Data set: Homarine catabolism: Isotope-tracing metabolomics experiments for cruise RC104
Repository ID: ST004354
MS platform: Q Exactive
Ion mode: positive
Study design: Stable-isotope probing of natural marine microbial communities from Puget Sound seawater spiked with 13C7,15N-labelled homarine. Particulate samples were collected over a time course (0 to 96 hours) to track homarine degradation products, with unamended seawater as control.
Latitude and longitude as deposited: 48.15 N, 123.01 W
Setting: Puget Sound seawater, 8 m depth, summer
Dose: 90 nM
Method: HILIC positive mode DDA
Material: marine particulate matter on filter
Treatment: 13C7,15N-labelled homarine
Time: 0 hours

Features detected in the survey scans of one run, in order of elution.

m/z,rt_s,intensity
195.123,20,7.0e3
94.546,26,2.2e4
188.027,36,7.4e3
95.050,40,9.9e3
94.546,42,2.0e4
215.089,51,1.3e4
94.546,64,1.8e4
95.050,70,1.0e4
195.122,73,7.9e3
95.049,74,9.0e3
293.190,76,1.0e4
460.269,79,2.4e4
436.217,82,1.7e4
432.238,83,3.6e4
415.211,83,1.8e4
442.337,83,8.5e3
382.279,85,1.3e4
338.217,86,2.4e4
452.249,86,2.2e4
338.253,86,1.4e4
514.286,88,4.3e4
396.295,88,1.0e4
384.295,89,4.2e4
596.327,89,7.2e3
434.238,91,1.9e4
640.354,92,1.5e4
538.285,92,1.4e4
209.154,92,1.0e4
464.212,92,1.0e4
508.275,92,8.5e3
324.201,94,4.1e4
338.144,94,3.2e4
303.143,94,2.7e4
552.301,94,2.0e4
367.269,94,9.0e3
191.164,94,8.7e3
438.233,94,7.9e3
276.144,95,2.6e4
482.223,95,1.4e4
510.254,95,1.3e4
266.196,95,1.3e4
610.306,95,1.1e4
346.222,95,1.1e4
392.227,95,8.9e3
494.259,95,8.2e3
234.133,97,3.0e4
524.270,97,2.5e4
452.212,97,1.8e4
113.060,97,1.5e4
612.322,97,1.5e4
464.249,97,1.2e4
385.298,97,1.0e4
340.232,97,9.9e3
251.046,97,9.8e3
163.075,97,9.4e3
492.280,97,8.8e3
149.060,97,8.4e3
284.185,97,7.0e3
370.207,98,4.7e4
251.185,98,4.3e4
304.175,98,3.7e4
510.291,98,3.6e4
316.211,98,3.6e4
287.112,98,2.4e4
211.096,98,2.1e4
362.217,98,2.1e4
173.081,98,1.8e4
241.107,98,1.8e4
528.265,98,1.5e4
450.233,98,1.4e4
468.244,98,1.3e4
404.227,98,9.3e3
360.201,98,8.8e3
325.125,98,8.4e3
307.096,98,8.4e3
305.159,98,8.2e3
316.175,98,7.7e3
325.205,98,7.4e3
272.149,98,7.2e3
348.201,100,4.0e4
480.244,100,2.7e4
169.086,100,2.6e4
396.222,100,2.4e4
460.276,100,2.3e4
259.117,100,2.2e4
380.191,100,2.2e4
364.232,100,1.6e4
254.159,100,1.6e4
378.212,100,1.4e4
420.222,100,1.4e4
179.106,100,1.2e4
308.206,100,1.2e4
237.133,100,1.1e4
406.243,100,1.1e4
322.174,100,1.1e4
288.180,100,1.1e4
237.185,100,9.5e3
205.107,100,9.4e3
213.981,100,8.1e3
155.070,100,8.0e3
506.259,100,7.6e3
294.191,101,4.5e4
306.191,101,3.9e4
352.160,101,3.5e4
97.065,101,3.0e4
262.165,101,2.8e4
340.196,101,2.5e4
323.170,101,2.4e4
317.159,101,2.0e4
334.186,101,1.9e4
336.201,101,1.6e4
200.164,101,1.5e4
310.230,101,1.4e4
222.133,101,1.2e4
274.165,101,1.2e4
137.096,101,1.2e4
332.170,101,1.1e4
368.227,101,1.1e4
229.143,101,8.9e3
213.112,101,7.7e3
93.070,101,7.6e3
426.233,103,3.8e4
292.175,103,3.2e4
366.175,103,3.1e4
482.259,103,2.4e4
556.296,103,2.2e4
290.196,103,2.1e4
268.175,103,1.5e4
406.206,103,1.4e4
416.248,103,1.3e4
217.154,103,1.3e4
227.128,103,1.3e4
357.152,103,1.1e4
352.232,103,1.1e4
346.186,103,1.1e4
298.186,103,1.1e4
261.133,103,1.0e4
362.180,103,9.8e3
232.154,103,9.4e3
327.141,103,9.1e3
524.233,103,8.3e3
468.210,103,7.9e3
274.201,103,7.3e3
318.191,104,2.5e4
366.212,104,2.2e4
484.238,104,2.0e4
512.270,104,1.4e4
270.191,104,1.2e4
432.280,104,1.2e4
165.091,104,1.2e4
170.154,104,1.2e4
322.222,104,1.1e4
211.133,104,1.1e4
185.081,104,9.9e3
209.117,104,9.4e3
237.148,104,9.2e3
353.200,104,8.3e3
540.301,104,8.0e3
123.080,106,2.9e4
372.222,106,1.8e4
115.076,106,1.8e4
149.117,106,1.4e4
123.117,106,1.0e4
243.123,106,8.4e3
139.050,106,7.0e3
196.169,107,3.7e4
328.196,107,2.9e4
210.170,107,2.7e4
222.076,107,2.6e4
388.254,107,2.5e4
258.097,107,2.2e4
216.196,107,1.1e4
336.165,107,9.8e3
239.128,107,9.6e3
214.143,107,9.3e3
151.112,107,8.9e3
358.243,107,8.3e3
253.164,107,8.0e3
371.131,107,8.0e3
193.143,109,3.8e4
422.238,109,3.6e4
183.101,109,3.1e4
398.202,109,2.4e4
187.096,109,2.4e4
326.181,109,2.2e4
308.170,109,1.9e4
73.065,109,1.3e4
280.175,109,1.0e4
223.154,109,1.0e4
496.275,109,1.0e4
552.265,109,9.5e3
119.086,109,9.4e3
247.117,109,9.2e3
133.101,109,7.8e3
302.160,109,7.0e3
184.169,110,3.9e4
278.159,110,2.6e4
197.117,110,2.4e4
310.149,110,2.2e4
246.170,110,1.9e4
